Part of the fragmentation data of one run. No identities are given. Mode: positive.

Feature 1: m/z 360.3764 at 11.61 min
101.0801,380
106.0695,738
220.8381,637
223.1848,554
293.2656,562
300.1806,748
302.1884,999
303.3011,361
312.1743,510
331.3770,447

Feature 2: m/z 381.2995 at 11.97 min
380.2780,9
380.3521,999
380.3881,13
380.4380,10
381.2991,499
381.3543,242
381.3925,8

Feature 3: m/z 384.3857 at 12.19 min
133.1746,192
227.1352,395
239.2281,147
241.1556,262
302.9052,334
324.2394,519
325.2288,197
366.1083,603
367.2522,846
384.3898,999

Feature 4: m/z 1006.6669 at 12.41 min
599.2496,320
709.2095,602
731.5327,164
747.3654,144
764.6257,523
765.3552,999
803.3104,202
820.1122,148
820.7781,390
821.4469,945

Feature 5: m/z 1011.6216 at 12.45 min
703.4795,151
711.4600,59
733.4693,999
734.4672,140
899.5947,295
900.7720,77
921.6281,621
922.6708,153

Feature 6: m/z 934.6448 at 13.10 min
527.3654,101
693.0612,197
731.5179,378
748.2726,261
749.2217,999
787.6470,158
804.6154,116
852.5803,160
874.6807,155
899.6126,213

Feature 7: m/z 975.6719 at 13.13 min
535.2759,525
675.3469,479
703.5366,383
711.7223,357
733.6522,438
834.1745,372
893.8225,370
901.7966,373
915.5566,999
917.6367,982

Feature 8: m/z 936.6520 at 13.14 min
528.3467,289
659.4846,341
695.2433,282
732.2781,300
748.6487,272
749.8134,473
750.5248,872
751.4684,999
789.5120,272
901.7086,555

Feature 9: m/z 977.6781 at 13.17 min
339.0544,202
647.5107,253
675.4307,227
685.3832,999
716.2611,209
717.2655,577
773.7905,230
895.2767,279
917.3743,480
947.6890,222

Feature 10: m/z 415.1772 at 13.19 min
107.1452,627
149.1184,182
159.1082,597
171.1186,120
201.0744,330
213.1419,164
219.2043,450
231.1385,377
249.1667,685
309.2145,999

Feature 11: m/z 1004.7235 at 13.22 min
575.1149,718
692.5674,858
693.4757,468
747.7167,481
748.3364,474
875.2276,499
920.2809,785
945.0441,999
947.4531,471
954.1281,464

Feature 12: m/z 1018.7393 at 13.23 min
527.3306,183
639.4751,235
663.4382,109
728.2066,171
741.0411,220
762.6797,114
933.4877,168
935.0476,142
955.5970,999
957.8297,321

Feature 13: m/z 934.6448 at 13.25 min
527.3854,115
675.4968,91
693.3666,290
731.4420,457
747.9150,157
749.2836,999
787.5853,130
804.8940,89
843.6755,139
899.7314,328

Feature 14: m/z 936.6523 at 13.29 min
637.5494,242
659.4830,999
661.5084,437
694.2381,161
733.4474,161
750.4003,450
751.4506,518
789.4026,142
894.6487,159
901.6404,333

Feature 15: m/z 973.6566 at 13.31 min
467.9479,380
691.3599,586
785.6778,452
837.7475,471
841.3651,547
881.9625,402
891.2667,357
907.4270,401
913.5385,999
955.8683,477

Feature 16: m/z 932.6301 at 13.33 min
676.1886,261
787.4734,999
788.7334,178
812.5980,407
847.6381,210
850.4094,321
874.7015,124
897.3948,358
900.5422,692
910.4629,200

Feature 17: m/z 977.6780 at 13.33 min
339.1118,265
384.9667,151
595.1220,139
613.2800,287
623.4996,117
687.2082,118
693.7344,160
895.5096,173
917.4807,999
919.4193,168

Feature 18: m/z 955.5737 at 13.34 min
677.2797,95
815.3526,34
843.4656,118
865.8704,38
870.4244,53
898.5716,67
899.5058,999
912.6240,52
917.5746,32
937.5688,57

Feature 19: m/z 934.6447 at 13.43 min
471.1903,218
679.1398,163
749.1890,324
818.5311,404
849.4435,289
852.4050,253
873.7869,482
874.6396,370
900.1044,210
902.4222,999

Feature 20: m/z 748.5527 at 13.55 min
184.0445,826
476.4213,496
494.3766,680
504.3214,473
521.4499,50
522.4021,999
565.5837,34
607.5585,48
729.6290,33
730.5250,253

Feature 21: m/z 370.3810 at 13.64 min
121.9044,504
175.0948,430
195.2084,469
266.2361,473
310.3117,414
310.7403,424
311.2960,651
324.0046,630
352.3242,999

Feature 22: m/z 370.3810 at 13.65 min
107.1226,56
227.1683,999
283.2332,62
288.3456,50
300.3556,72
311.3630,460
314.3378,94
352.3954,792
353.3349,658
354.9303,112

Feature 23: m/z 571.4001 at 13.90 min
371.2541,351
400.2906,137
495.8752,182
497.4501,125
503.1290,146
511.2020,145
513.2705,151
537.3947,204
553.6275,559
554.3870,999

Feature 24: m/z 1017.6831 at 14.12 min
600.4487,336
754.4930,361
867.6151,300
896.7395,320
935.3235,601
949.4921,351
957.6495,329
960.5555,999
961.2332,392
971.1674,365

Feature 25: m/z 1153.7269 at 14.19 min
790.1882,269
875.3865,273
1035.2413,999
1037.7863,361
1053.1975,307
1068.3884,301
1069.7031,369
1071.4901,490
1080.7499,349
1094.6389,468

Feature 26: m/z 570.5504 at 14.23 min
135.0750,76
149.1875,85
151.1204,75
207.2398,95
225.1372,675
272.2574,999
328.2556,161
371.1391,76
496.4905,189
553.3432,179

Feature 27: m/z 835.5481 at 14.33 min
120.9668,84
168.0279,253
225.2234,26
266.0053,999
272.2986,36
570.5502,285
592.5343,54

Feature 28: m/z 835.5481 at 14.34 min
265.9461,999
570.4978,458
592.6524,54
690.3661,208
737.5532,107
738.5327,24
817.3934,21

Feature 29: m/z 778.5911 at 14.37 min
183.9808,999
184.9973,227
185.9935,102
760.6112,62

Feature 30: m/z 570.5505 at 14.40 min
135.1467,97
149.0544,81
153.1146,50
158.1346,50
172.2016,53
225.1678,439
272.2887,999
328.3910,88
496.5172,147
553.5085,216

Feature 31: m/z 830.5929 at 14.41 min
524.8229,256
570.5380,999
571.6593,920
623.6289,244
645.6873,310
652.2925,223
771.5618,317
772.5767,446
812.5770,340
813.6528,455

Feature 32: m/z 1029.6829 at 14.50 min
801.7440,441
829.9821,427
944.4471,378
947.4203,999
962.5375,596
968.2804,386
969.4495,737
994.7034,380
1011.8627,432
1029.6768,673

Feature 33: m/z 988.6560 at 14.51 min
469.1712,366
525.3304,190
581.3068,246
633.7382,147
634.6229,301
635.2607,999
689.7834,171
690.6368,238
691.3430,440
747.2704,256

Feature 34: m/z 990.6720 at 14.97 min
471.1318,358
527.2410,187
563.2101,70
583.2549,230
635.3627,128
637.0475,999
691.7586,116
693.0303,652
748.0750,78
749.1186,257

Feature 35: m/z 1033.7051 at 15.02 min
253.2025,609
375.4565,536
751.2533,589
753.4089,461
853.9348,560
879.6218,542
959.4743,796
973.5891,449
998.6398,873
1016.3994,999

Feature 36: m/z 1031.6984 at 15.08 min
501.2744,466
722.0228,558
724.5212,473
784.8605,382
879.4717,498
933.4895,455
963.6107,398
968.6273,408
971.6784,815
1013.6382,999

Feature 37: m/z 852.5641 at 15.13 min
184.0744,999
286.9910,519
305.0035,38
328.0264,37
360.4290,38
364.1824,42
660.8254,40
690.7834,37
716.6299,41
765.4515,67

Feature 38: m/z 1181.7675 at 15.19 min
534.0006,400
741.6322,294
903.3831,999
904.7783,360
930.5206,366
1078.6543,256
1099.5613,238
1121.4585,393
1163.9333,355
1164.6964,240

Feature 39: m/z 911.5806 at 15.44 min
283.0479,231
284.0017,133
285.0853,163
649.5656,641
650.6188,191
651.5247,999
791.5455,354
826.4076,503
853.5991,265
868.6879,130

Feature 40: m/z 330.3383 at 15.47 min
119.1335,34
214.2118,137
237.2775,564
242.7454,375
244.1550,769
248.1576,129
252.9963,324
288.1472,359
313.3604,999

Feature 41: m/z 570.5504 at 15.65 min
121.1390,56
123.0873,52
135.0382,97
137.1413,50
149.1375,77
225.1423,531
254.2649,219
272.2603,999
328.4013,131
496.4939,148

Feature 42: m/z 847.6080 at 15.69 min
459.2132,653
509.2700,999
587.4896,415
662.6232,597
679.1400,407
746.2444,500
759.6063,365
787.5621,619
789.5554,543
829.5621,425

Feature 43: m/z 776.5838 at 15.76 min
183.9982,344
504.3511,493
521.4628,32
522.3259,999
717.4244,89
758.5341,60

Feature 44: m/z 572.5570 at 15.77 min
135.0711,171
225.1058,297
226.1969,410
254.1960,163
255.2809,246
272.2131,581
273.2305,999
274.2598,563
498.6041,154
554.5974,222

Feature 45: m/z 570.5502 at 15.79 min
121.0570,59
123.0559,60
135.0890,112
149.0901,68
207.1872,57
225.1507,497
254.2477,239
272.3058,999
328.3624,139
496.5530,128

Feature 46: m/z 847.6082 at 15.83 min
222.0121,372
282.9891,636
285.0602,485
462.3564,471
506.3253,797
507.1689,440
509.3293,534
648.5010,447
746.5180,665
789.4709,999

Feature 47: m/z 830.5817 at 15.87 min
265.9755,84
463.1735,75
541.3796,84
570.4898,394
571.5227,138
575.5449,69
743.5524,999
744.5197,158
771.6426,140
812.6556,111

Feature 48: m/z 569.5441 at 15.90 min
123.1013,45
135.1138,90
149.1302,41
171.1281,52
225.1799,443
253.2667,245
271.2469,999
272.3275,50
327.2729,193
495.5002,132

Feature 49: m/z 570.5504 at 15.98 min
149.0356,113
225.1429,490
226.2647,352
254.2675,173
255.2574,104
272.3148,999
273.2881,835
328.2858,150
329.3277,162
497.5834,179

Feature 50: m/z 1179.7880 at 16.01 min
479.3676,445
719.6829,434
782.5958,609
866.6259,470
991.4823,669
1057.6466,499
1091.9103,755
1097.7704,559
1119.1683,999
1119.9331,675

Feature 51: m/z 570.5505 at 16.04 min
123.1239,62
134.9837,85
149.0910,51
207.1736,50
225.1754,477
254.2546,208
271.3248,48
272.2725,999
328.3310,132
496.4533,132

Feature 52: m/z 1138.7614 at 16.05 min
219.1765,455
415.1786,146
471.2438,142
527.3065,104
563.2307,999
619.2919,672
675.3563,732
731.4213,944
787.4822,456
843.5494,353

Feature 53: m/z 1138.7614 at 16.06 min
563.1929,327
619.2706,371
675.3362,571
729.1632,999
731.3994,711
784.7137,499
785.3757,529
841.1734,713
843.5332,179
896.8947,196

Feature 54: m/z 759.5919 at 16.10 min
433.1883,43
572.7975,59
574.6337,99
617.7737,36
618.4933,319
700.6205,144
701.6248,999
709.5862,61
716.4283,414
741.6062,33

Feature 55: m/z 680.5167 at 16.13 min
184.0506,21
184.0745,999
185.0781,296
186.0789,138

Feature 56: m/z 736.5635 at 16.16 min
104.1078,209
109.1026,68
184.0513,51
184.0744,999
185.0784,71
311.2605,173
506.0824,70
534.4753,64
595.4740,289
656.5532,60

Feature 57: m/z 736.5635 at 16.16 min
184.0804,61
340.3506,73
341.3859,26
463.3959,23
595.4588,999
677.5659,41
678.4830,267
718.5258,112
719.4655,39
736.5632,34

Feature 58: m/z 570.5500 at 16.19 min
121.1344,49
123.0735,40
135.1019,93
137.0746,51
207.1844,43
225.1899,441
254.3123,201
272.3103,999
328.3411,127
496.5167,122

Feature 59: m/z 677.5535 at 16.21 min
184.0742,999
185.0779,314
186.0781,163
318.0319,26
321.8262,23
323.0740,24
324.0019,26
376.1728,22
471.0711,24
623.6394,26

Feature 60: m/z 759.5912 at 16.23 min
343.0153,70
433.4254,73
528.4745,68
570.5410,107
575.3937,143
683.1504,69
693.5276,161
697.6456,148
700.4203,376
701.4862,999

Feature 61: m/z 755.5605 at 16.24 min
184.0744,999
185.0780,157
225.2237,28
272.3000,28
359.3324,21
570.5500,267
638.4593,24
755.5688,66

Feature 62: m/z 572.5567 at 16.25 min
135.0109,109
225.1196,460
226.1776,428
227.1177,108
254.2533,156
255.2286,195
272.2588,778
273.2578,999
274.2543,309
329.3024,136

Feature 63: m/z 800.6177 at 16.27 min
146.9825,475
184.0746,185
459.2491,63
460.2567,82
461.2579,102
595.4752,222
617.4565,999
712.4927,136
713.4950,239
741.4451,154

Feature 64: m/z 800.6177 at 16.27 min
459.3162,61
460.3687,87
461.3177,60
570.6343,36
617.5198,159
712.5320,112
713.5147,124
740.5013,95
741.4888,999
781.5981,31

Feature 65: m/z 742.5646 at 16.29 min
183.9897,999
265.3276,44
487.2988,42
570.5344,97
606.5146,46
618.3374,661
683.5557,125
686.5475,63
698.6200,128
724.5820,122

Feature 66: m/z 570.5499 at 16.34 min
120.9635,42
135.0969,105
137.0615,39
149.1276,71
153.1593,28
172.0503,31
207.2351,30
272.3151,999
328.3792,92
496.5796,138

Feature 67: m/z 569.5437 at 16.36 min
121.0989,80
123.1324,76
135.1150,93
137.1076,59
225.1914,471
253.2441,190
271.2148,999
272.2357,88
327.3462,168
495.5193,131

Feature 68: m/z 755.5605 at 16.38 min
95.0868,22
113.9969,20
184.0744,999
185.0779,153
225.2245,46
272.2997,42
299.2613,34
359.3325,34
570.5498,566
626.8770,22

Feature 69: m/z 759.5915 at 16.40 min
429.8985,194
433.2236,425
447.3336,450
574.6516,330
618.4963,395
699.4713,226
700.5550,999
701.5898,641
716.4474,468
741.4086,517

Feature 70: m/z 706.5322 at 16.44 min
184.0744,999
185.0780,269
186.0788,116

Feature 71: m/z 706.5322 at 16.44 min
183.9969,999
184.9971,276
185.9942,141

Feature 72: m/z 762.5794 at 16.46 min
142.1578,70
184.0746,999
358.4165,62
415.4857,57
447.7504,59
561.8160,59
596.2058,60
620.6910,59
637.6969,67
705.8448,64

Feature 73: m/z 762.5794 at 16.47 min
184.0282,318
476.2579,135
550.3481,241
563.6182,155
577.5869,315
621.4379,999
704.5168,624
719.2577,97
744.4338,103
762.5765,148

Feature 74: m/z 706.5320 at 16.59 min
184.0743,999
185.0779,261
186.0787,114

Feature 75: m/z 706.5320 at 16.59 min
184.0289,999
185.0137,301
186.0204,126

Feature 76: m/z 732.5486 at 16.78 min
184.0239,999
185.0111,250
186.0238,105

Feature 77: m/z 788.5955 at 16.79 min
97.9084,50
154.1378,47
184.0744,999
186.0794,61
216.7611,50
244.8527,51
298.1757,50
343.3098,50
368.0745,49
463.7480,55

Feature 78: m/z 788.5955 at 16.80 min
184.0387,340
476.4873,88
577.6725,190
602.5586,151
603.5824,610
647.6170,500
728.6125,193
729.5604,308
730.5075,999
770.6328,265

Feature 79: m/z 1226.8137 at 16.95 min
931.7382,92
985.5569,70
1040.6910,114
1041.5793,385
1096.2225,62
1097.0083,248
1097.6422,752
1151.8190,70
1153.0249,596
1153.7428,999

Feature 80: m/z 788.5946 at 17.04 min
184.0288,137
367.3388,94
476.2631,52
602.6326,55
603.6035,587
647.5682,63
706.5720,68
730.5645,999
770.7645,59
788.5957,113

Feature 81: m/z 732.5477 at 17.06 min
184.0477,999
185.0566,304
186.0490,112

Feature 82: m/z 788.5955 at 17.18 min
95.0867,53
121.1023,51
184.0747,999
210.9791,66
265.2556,113
322.0600,32
339.2932,94
352.2913,55
603.5387,764
647.5177,51

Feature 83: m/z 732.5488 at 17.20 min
184.0312,999
185.0391,269
186.0157,121

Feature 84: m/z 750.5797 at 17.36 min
184.0282,160
429.2480,188
437.2432,80
496.3176,102
565.5994,302
609.4250,501
691.5415,105
692.5969,999
707.5660,68
732.5635,117

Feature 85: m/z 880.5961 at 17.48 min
184.0760,107
284.3294,36
465.2419,76
467.8602,37
503.9482,54
509.2043,148
717.2931,40
748.5883,40
753.9320,38
793.4821,999

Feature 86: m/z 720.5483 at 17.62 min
184.0746,999
184.0952,22
185.0782,265
186.0790,122
720.5491,67

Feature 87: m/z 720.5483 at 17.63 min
184.0456,999
185.0245,290
186.0554,120
596.6241,43

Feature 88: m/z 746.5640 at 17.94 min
184.0694,999
185.0589,304
186.0784,106
622.5601,83
687.5630,27

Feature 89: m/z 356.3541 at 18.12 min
118.0737,190
157.2015,137
237.0967,128
297.2239,170
298.1834,174
310.3085,171
311.7675,342
337.3993,193
339.3393,290
356.3584,999

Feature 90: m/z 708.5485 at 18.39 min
184.0746,999
185.0781,270
186.0789,115

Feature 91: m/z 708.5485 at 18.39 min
184.0215,999
185.0086,292
186.0001,110

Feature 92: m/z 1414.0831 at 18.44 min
706.5016,618
707.5287,999
708.5186,529
720.5587,90
721.5525,127
722.5280,78
889.7274,35
890.6182,54
891.5692,41
1355.0623,41

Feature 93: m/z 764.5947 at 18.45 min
95.0861,39
104.1077,267
117.0700,24
119.0858,34
125.0007,30
184.0748,999
265.2543,25
339.2907,101
623.5063,220
746.5463,62

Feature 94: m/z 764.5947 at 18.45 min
184.0985,54
579.5877,55
623.4538,999
706.4310,246
746.5422,229
747.2565,20

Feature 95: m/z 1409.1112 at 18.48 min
685.5343,31
703.5166,733
704.5872,22
706.4587,998
707.0699,31
717.6443,46
720.4808,96
886.6127,30
888.9777,332
889.6254,999

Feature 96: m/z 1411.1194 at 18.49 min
703.6602,320
704.5898,523
705.6654,504
706.5999,606
707.5938,837
708.6561,392
888.9138,123
889.8069,609
890.6680,999
891.6934,735

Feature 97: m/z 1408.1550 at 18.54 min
685.5081,45
686.6711,30
687.5599,38
703.5830,685
704.5399,999
705.6108,526
718.6361,51
886.6007,352
887.5769,764
888.6471,471

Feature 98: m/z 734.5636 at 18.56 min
184.0180,999
185.0204,279
185.9976,101

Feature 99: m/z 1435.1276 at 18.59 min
703.5833,531
704.6107,486
732.5582,762
733.5734,817
746.6214,89
747.5964,95
914.4188,46
915.6281,940
916.6434,999
1377.0917,35

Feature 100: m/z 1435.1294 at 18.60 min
685.5232,29
703.5094,639
717.5450,33
732.4891,871
746.5543,96
914.7805,167
915.5983,999

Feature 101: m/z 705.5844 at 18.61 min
184.0539,21
184.0743,999
185.0779,275
186.0786,126

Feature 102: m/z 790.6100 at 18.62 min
184.0298,320
524.3888,47
591.5098,64
604.5678,26
605.6061,302
610.6130,62
628.8488,49
649.5034,503
731.6136,34
732.5643,999

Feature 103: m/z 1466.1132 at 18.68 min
731.9443,57
732.6256,588
733.5741,999
734.5276,528
746.5444,78
747.5703,135
748.5768,82
916.5836,66
917.5482,35
1407.0317,46

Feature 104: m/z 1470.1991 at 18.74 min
731.6898,54
732.5724,862
733.5266,787
738.5540,676
739.5914,563
746.5112,113
747.5966,89
914.9987,147
915.6713,999
916.5940,959

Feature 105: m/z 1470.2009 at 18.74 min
720.7130,27
732.5895,817
733.6040,29
738.6217,661
746.5753,88
752.6794,25
914.4407,84
915.6080,999
916.5776,24

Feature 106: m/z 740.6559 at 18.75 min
184.0152,999
185.0351,268
186.0925,108
599.4938,49
721.8732,25
722.6780,143

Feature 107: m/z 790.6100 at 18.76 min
184.0299,528
524.3348,90
604.5689,34
605.5267,136
649.5276,196
732.4994,999
733.1823,46

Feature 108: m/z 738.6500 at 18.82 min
184.0758,999
185.1091,152
721.7346,154

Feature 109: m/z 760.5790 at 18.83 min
146.9827,22
184.0745,999
185.0780,242
186.0789,89
577.5665,174
701.5595,96

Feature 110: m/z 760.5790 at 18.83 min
184.0105,711
185.0094,165
186.0386,49
577.5370,40
700.6522,54
701.5374,999

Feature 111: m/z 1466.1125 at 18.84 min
732.5726,628
733.5822,999
734.5645,531
746.5912,69
747.5942,141
748.6232,79
915.7971,22
916.6698,67
917.7052,44
1407.1101,64

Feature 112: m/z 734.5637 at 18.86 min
184.0647,999
185.0751,303
186.0717,139
350.3026,21
482.4773,32

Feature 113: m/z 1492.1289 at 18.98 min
732.5190,536
733.5277,999
734.5181,421
747.5295,117
758.5084,531
759.5188,936
760.5194,536
773.5385,141
774.5598,77
916.5547,77

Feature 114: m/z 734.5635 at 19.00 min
184.0594,999
185.0623,275
186.0697,131
482.4106,44

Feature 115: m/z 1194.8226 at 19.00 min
563.2695,229
619.3412,306
675.3897,514
728.3317,264
729.2958,659
731.4522,721
784.1006,393
785.2549,866
841.1010,999
896.8877,639

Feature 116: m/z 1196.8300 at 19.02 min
219.1758,640
563.2308,665
564.2343,999
565.2371,475
620.2972,625
621.3004,362
676.3600,671
677.3629,481
732.4229,748
733.4258,630

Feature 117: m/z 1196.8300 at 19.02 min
730.2083,610
731.2752,731
732.4130,723
785.2015,637
786.2108,836
787.2138,633
841.2592,602
842.3035,999
843.3422,483
898.4345,540

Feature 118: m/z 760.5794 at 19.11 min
184.0334,999
185.0473,238
186.0430,105
701.5876,41

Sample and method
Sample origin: Homo sapiens
Acquired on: LTQ Orbitrap Velos
Strain: HEK293T
Treatment: viral protein orf7a plasmid
Time: 48 h
Material: cells
Title: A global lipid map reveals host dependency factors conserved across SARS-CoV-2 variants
